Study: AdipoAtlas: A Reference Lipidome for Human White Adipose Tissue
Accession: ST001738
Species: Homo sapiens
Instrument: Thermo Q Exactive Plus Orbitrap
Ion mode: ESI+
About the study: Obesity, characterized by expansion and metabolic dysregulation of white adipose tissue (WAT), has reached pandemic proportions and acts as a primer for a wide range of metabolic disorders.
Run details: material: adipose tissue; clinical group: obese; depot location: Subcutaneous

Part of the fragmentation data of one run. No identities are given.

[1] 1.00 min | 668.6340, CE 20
strong (>30%): 59.050 87.045 89.060 117.091 133.086
medium (5-30%): 175.132 177.112 215.129 219.074 278.728 287.010 307.665 321.055 369.302 661.025

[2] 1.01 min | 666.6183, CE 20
strong (>30%): 59.050 87.045 89.060 117.091 133.086 177.112
medium (5-30%): 73.029 103.040 111.045 131.070 147.066 175.096 175.133 199.097 221.138 233.176 239.149 243.122 283.175 554.340 609.395 610.399

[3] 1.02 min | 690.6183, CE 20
strong (>30%): 59.050 117.091 133.086 175.133
medium (5-30%): 57.034 73.029 81.953 87.045 89.061 99.081 115.076 117.055 221.137 233.174

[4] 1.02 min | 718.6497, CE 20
strong (>30%): 59.050 87.045 89.060 115.076 117.091 133.086 175.133
medium (5-30%): 57.034 253.745 524.755 625.620

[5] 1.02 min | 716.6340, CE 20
strong (>30%): 89.060 133.086
medium (5-30%): 59.050 73.029 87.045 101.060 117.091 131.070 155.070 175.134 177.112 239.149 283.175 327.201 371.227
weak (<5%): 57.034 107.071 111.045 113.060 175.097 221.139 375.199

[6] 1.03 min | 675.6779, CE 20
strong (>30%): 59.050 89.060 117.092 133.086 175.133
medium (5-30%): 57.034 59.016 70.043 81.949 87.045 101.096 103.039 115.076 175.119 176.136 177.112 230.183 233.175 334.782 364.162 413.069 673.431

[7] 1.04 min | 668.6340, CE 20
strong (>30%): 59.050 87.045 89.060 117.091 133.086 199.133 215.127 369.301
medium (5-30%): 53.082 64.977 131.072 232.954 404.210 563.499

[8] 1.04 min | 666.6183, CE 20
strong (>30%): 59.050 89.060 117.091 133.086 175.133 177.112
medium (5-30%): 57.034 73.029 87.045 103.039 111.045 115.075 116.097 118.094 131.070 233.174 497.278 524.848 553.332 554.336 610.398 647.882

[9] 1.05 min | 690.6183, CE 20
strong (>30%): 59.050 117.091 175.133
medium (5-30%): 57.034 73.029 87.045 89.060 99.081 101.096 108.085 115.076 121.894 133.086 157.123 171.138 177.113 222.788 233.175 419.088 458.955 639.858 644.328

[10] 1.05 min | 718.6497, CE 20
strong (>30%): 59.050 89.061 115.076 117.091 133.086
medium (5-30%): 62.893 87.044 94.085 107.957 171.879 175.133 177.111 183.823 227.200 291.214 304.145 309.202 492.699

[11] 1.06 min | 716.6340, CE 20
strong (>30%): 89.060 133.086 177.112
medium (5-30%): 59.050 73.029 87.045 99.081 101.060 117.091 131.070 137.060 155.070 175.097 175.133 195.122 233.173 375.201 415.254
weak (<5%): 57.034 239.148 283.176 327.200

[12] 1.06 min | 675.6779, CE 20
strong (>30%): 59.050 89.060 117.091 133.086 175.133 233.174
medium (5-30%): 57.034 87.045 99.081 108.086 115.076 166.127 176.135 177.112 236.749 353.824 484.975

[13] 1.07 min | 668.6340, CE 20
strong (>30%): 59.050 87.045 89.060 108.909 115.076 117.091 133.086 175.133 199.133 233.173
medium (5-30%): 88.034 170.888 215.128 409.332 616.565

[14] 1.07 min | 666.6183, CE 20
strong (>30%): 59.050 89.060 117.091 133.086 175.133
medium (5-30%): 57.035 73.029 87.045 103.039 113.060 115.076 118.095 131.070 155.070 177.112 191.092 221.139 233.175 312.946 503.109 554.339 610.404

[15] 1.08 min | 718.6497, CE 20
strong (>30%): 59.050 89.060 115.075 117.091 133.086 175.133
medium (5-30%): 61.898 87.044 177.113 233.176 478.070 480.565 582.413 680.931

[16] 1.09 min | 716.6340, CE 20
strong (>30%): 59.050 89.060 101.060 117.091 133.086 177.112
medium (5-30%): 57.035 73.029 87.045 95.050 101.096 102.068 131.071 146.094 148.037 175.133 219.238 221.137 233.175 283.175 437.197 575.500

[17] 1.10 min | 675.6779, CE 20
strong (>30%): 59.050 89.061 117.091 133.086 175.133 227.201
medium (5-30%): 57.034 60.053 73.029 87.045 95.050 99.081 101.096 115.076 118.095 124.081 157.123 177.112 228.101 233.175 291.219 437.194

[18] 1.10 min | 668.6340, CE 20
strong (>30%): 59.050 87.045 89.060 117.091 133.086 199.133 227.201 369.301 437.196
medium (5-30%): 58.904 175.133 177.112 198.993 245.779 302.156 321.133 379.763

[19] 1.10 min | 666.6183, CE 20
strong (>30%): 59.050 89.060 117.091 133.086 175.133
medium (5-30%): 57.034 87.044 99.081 103.039 111.045 113.061 115.076 177.112 203.967 227.200 233.174 337.164 437.193 438.195 553.337 554.341 610.399

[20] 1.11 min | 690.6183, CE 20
strong (>30%): 59.050 89.060 117.091 175.133
medium (5-30%): 57.034 81.073 87.045 97.066 99.080 101.096 103.039 115.076 133.086 146.094 171.138 177.112 189.114 227.200 233.174 255.231 310.711 395.425

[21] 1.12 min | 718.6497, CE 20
strong (>30%): 59.050 89.060 115.076 117.091 133.086 175.133 177.112 227.201
medium (5-30%): 57.035 73.029 87.044 101.060 101.097 108.086 165.999 184.074 199.170 233.174 245.130 437.192 438.192

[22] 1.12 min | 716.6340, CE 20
strong (>30%): 59.050 89.060 101.060 117.091 133.086 177.112 437.195
medium (5-30%): 57.035 87.045 99.080 113.060 119.085 131.070 131.088 175.133 227.201 233.175 282.279 283.282 284.287 438.198 575.501

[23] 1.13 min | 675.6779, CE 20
strong (>30%): 59.050 89.060 117.091 133.086 227.201
medium (5-30%): 73.029 87.045 115.075 123.042 175.133 177.112 228.204 233.175 283.174 437.192
weak (<5%): 57.034 95.049 137.059 183.174 243.122 291.217 331.175

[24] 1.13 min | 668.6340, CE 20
strong (>30%): 59.050 87.045 89.060 117.091 131.070 133.086 177.112 199.132 227.202 369.300 437.194
medium (5-30%): 72.013 93.067 115.855 119.086 175.133 298.827 326.368 332.204 400.127 420.266

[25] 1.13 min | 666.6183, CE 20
strong (>30%): 59.050 89.060 117.091 133.086 175.133 227.200 610.397
medium (5-30%): 57.035 73.029 87.045 97.065 115.076 118.094 131.070 177.113 233.175 238.068 283.176 437.195 438.198 553.337 554.339

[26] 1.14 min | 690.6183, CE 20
strong (>30%): 59.050 89.060 117.091 133.086 175.133
medium (5-30%): 57.034 69.885 87.045 99.081 101.097 108.086 115.076 166.127 171.138 177.112 199.170 227.199 233.175 255.233 291.218 437.194 547.689

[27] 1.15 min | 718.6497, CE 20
strong (>30%): 59.050 89.060 117.091 133.086 227.201 233.175 437.195 438.197
medium (5-30%): 57.035 73.029 87.045 97.065 108.087 115.076 175.133 177.112 255.233 321.130 356.370 400.082 420.786 489.502

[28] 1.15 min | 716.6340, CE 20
strong (>30%): 59.050 89.060 101.060 117.091 119.086 133.086 177.112 227.200 282.279 283.282 437.191
medium (5-30%): 73.029 87.045 99.081 115.076 175.134 284.287 300.290 438.197 455.124 575.501 593.156

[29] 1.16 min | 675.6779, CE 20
strong (>30%): 59.050 89.060 133.086 227.200
medium (5-30%): 57.034 87.044 115.076 117.091 175.133 177.112 228.204 233.174 437.192
weak (<5%): 73.029 118.095 131.070 155.070 199.096 221.139 239.149 243.124 287.148

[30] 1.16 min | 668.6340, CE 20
strong (>30%): 59.050 87.045 89.060 117.091 133.086 175.133 227.201 233.174 369.301 395.316 437.194
medium (5-30%): 107.971 228.203
